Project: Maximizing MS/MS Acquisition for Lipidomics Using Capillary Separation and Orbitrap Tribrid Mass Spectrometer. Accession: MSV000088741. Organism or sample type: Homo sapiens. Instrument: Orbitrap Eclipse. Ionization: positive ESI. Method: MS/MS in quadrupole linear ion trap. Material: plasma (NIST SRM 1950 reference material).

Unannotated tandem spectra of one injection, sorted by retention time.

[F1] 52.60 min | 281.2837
(56.9720, 65)
(66.9280, 13)
(69.0670, 20)
(70.8950, 12)
(73.0410, 71)
(81.0570, 38)
(83.1151, 27)
(85.1220, 22)
(91.0740, 75)
(95.0621, 33)
(99.1050, 16)
(111.0691, 23)
(117.0960, 13)
(121.0341, 16)
(123.0780, 16)
(133.1300, 15)
(143.1411, 20)
(149.0881, 31)
(149.9771, 33)
(150.9210, 45)
(165.0310, 24)
(178.0871, 12)
(221.1120, 51)
(225.1540, 24)
(239.1081, 37)
(264.7570, 27)
(265.1150, 38)
(267.0531, 100)

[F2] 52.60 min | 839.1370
(102.1410, 100)
(183.9720, 17)
(253.2101, 11)
(384.4560, 4)
(401.1520, 7)
(415.9170, 4)
(443.8281, 8)
(468.8670, 10)
(478.2131, 8)
(483.7780, 4)
(487.9840, 4)
(498.8121, 11)
(510.8730, 17)
(511.9221, 8)
(517.8221, 10)
(526.9340, 8)
(551.6980, 6)
(552.7590, 10)
(553.9720, 61)
(557.0840, 5)
(559.0730, 4)
(579.6830, 5)
(586.0760, 13)
(586.4090, 7)
(593.3140, 11)
(617.9150, 4)
(664.2700, 7)
(703.1320, 6)

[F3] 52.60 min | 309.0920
(56.9680, 7)
(58.9781, 100)
(81.0391, 4)
(83.0231, 4)
(88.9380, 3)
(107.0410, 4)
(109.0491, 5)
(112.9961, 7)
(115.0450, 3)
(123.0281, 48)
(149.1151, 5)
(181.8900, 3)
(199.0751, 3)
(207.1881, 4)
(211.0230, 3)
(213.0010, 4)
(231.0060, 4)
(249.1571, 4)
(291.2410, 7)

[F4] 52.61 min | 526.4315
(88.0630, 37)
(89.0220, 100)
(100.1180, 75)
(102.1391, 70)
(127.0100, 12)
(133.0160, 81)
(184.0911, 20)
(192.9080, 12)
(202.1281, 36)
(218.9011, 11)
(221.2090, 12)
(257.1440, 18)
(270.1141, 12)
(272.1060, 15)
(283.0490, 20)
(285.0020, 10)
(325.8700, 12)
(327.2130, 63)
(367.3911, 9)
(373.3400, 10)
(387.3910, 10)
(400.7280, 17)
(444.5400, 10)
(453.1081, 9)
(454.9711, 38)
(484.5361, 18)
(485.2940, 14)
(509.3770, 16)

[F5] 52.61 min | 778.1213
(102.1251, 100)
(358.6721, 25)
(386.7040, 40)
(387.2101, 16)
(400.8620, 16)
(427.8271, 27)
(428.7900, 50)
(429.2220, 39)
(442.8271, 21)
(470.9370, 71)
(485.7981, 35)
(497.7380, 19)
(501.7740, 22)
(511.8181, 32)
(512.9070, 85)
(516.9030, 85)
(517.8850, 20)
(521.7350, 18)
(529.0990, 27)
(542.8391, 22)
(543.7800, 16)
(545.0590, 63)
(554.9641, 17)
(566.7100, 18)
(580.8301, 50)
(608.1040, 32)
(612.9040, 16)
(717.9560, 53)

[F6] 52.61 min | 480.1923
(88.0850, 31)
(102.0590, 63)
(148.9031, 58)
(149.9040, 45)
(220.9031, 32)
(222.9070, 63)
(223.2370, 54)
(224.1760, 29)
(227.0970, 51)
(241.1451, 26)
(273.2760, 30)
(294.8221, 27)
(297.2610, 43)
(297.8670, 33)
(299.1530, 100)
(299.7521, 26)
(300.9890, 76)
(302.2580, 38)
(303.0740, 26)
(339.3011, 69)
(353.9060, 39)
(354.8640, 56)
(356.9550, 73)
(368.0510, 41)
(369.7081, 36)
(371.3961, 46)
(373.0030, 44)
(396.2040, 25)

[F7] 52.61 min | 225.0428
(54.9740, 100)
(72.9601, 22)
(83.1131, 56)

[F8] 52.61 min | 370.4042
(57.0011, 11)
(68.9061, 8)
(71.0301, 9)
(83.0070, 8)
(85.0290, 10)
(96.0410, 8)
(109.0951, 25)
(121.0590, 10)
(123.0700, 10)
(133.0411, 9)
(135.1120, 23)
(136.0280, 12)
(147.1050, 29)
(148.0480, 19)
(149.0070, 41)
(149.9861, 36)
(161.1290, 15)
(162.1540, 14)
(167.0150, 50)
(167.9431, 26)
(176.0721, 9)
(244.1260, 11)
(281.9440, 13)
(288.2140, 8)
(299.1380, 20)
(300.0681, 62)
(328.0030, 13)
(356.7401, 100)

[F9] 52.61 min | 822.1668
(88.0490, 26)
(184.0330, 100)
(185.0300, 21)
(228.8590, 29)
(298.1880, 16)
(383.7430, 21)
(458.8871, 23)
(459.4630, 18)
(476.4620, 17)
(481.6720, 16)
(484.7340, 16)
(523.7550, 37)
(524.3670, 33)
(526.9350, 30)
(528.1251, 49)
(551.0820, 69)
(554.2710, 26)
(554.9200, 23)
(556.9521, 22)
(582.9401, 35)
(583.2680, 31)
(596.5050, 34)
(618.9400, 31)
(650.9160, 19)
(657.3580, 17)
(693.3290, 19)
(706.3440, 17)
(761.0390, 23)

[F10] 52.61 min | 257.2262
(55.0120, 39)
(56.9921, 100)
(69.0480, 30)
(71.0570, 40)
(80.9600, 16)
(83.0190, 19)
(85.0420, 21)
(91.0711, 19)
(97.0441, 14)
(105.0420, 25)
(109.0790, 23)
(121.1150, 28)
(133.0780, 27)
(142.0650, 32)
(142.8740, 16)
(145.0670, 17)
(147.0611, 31)
(149.0300, 24)
(154.9480, 16)
(159.1211, 23)
(183.1021, 42)
(187.2020, 16)
(196.8910, 16)
(201.1170, 41)
(211.1090, 27)
(215.1150, 32)
(229.0801, 24)
(239.0261, 14)

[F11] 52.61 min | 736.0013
(74.0510, 38)
(88.0600, 65)
(324.0120, 11)
(355.7421, 25)
(369.6770, 8)
(392.0751, 12)
(401.3591, 17)
(426.1280, 10)
(426.8130, 35)
(442.1610, 10)
(471.1511, 8)
(482.7561, 30)
(496.7030, 19)
(499.8440, 11)
(509.9790, 58)
(514.3290, 12)
(516.7810, 11)
(523.9431, 15)
(524.7870, 35)
(542.7711, 8)
(552.0550, 100)
(565.9820, 11)
(583.1370, 8)
(583.8730, 47)
(601.0900, 9)
(620.3171, 9)
(694.0571, 11)
(701.3480, 10)

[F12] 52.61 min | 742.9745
(184.0421, 18)
(355.7310, 20)
(383.9320, 23)
(398.7380, 9)
(399.8530, 18)
(411.8130, 39)
(425.6550, 16)
(426.8521, 38)
(440.8250, 15)
(453.1900, 8)
(453.7200, 57)
(468.8880, 24)
(482.7681, 19)
(494.7120, 11)
(495.7701, 30)
(496.1020, 24)
(496.4051, 9)
(509.9000, 16)
(510.8750, 100)
(525.0060, 25)
(536.6191, 9)
(537.6080, 45)
(537.9790, 74)
(563.8030, 14)
(577.8710, 32)
(619.2890, 9)
(619.8781, 80)
(683.8540, 10)
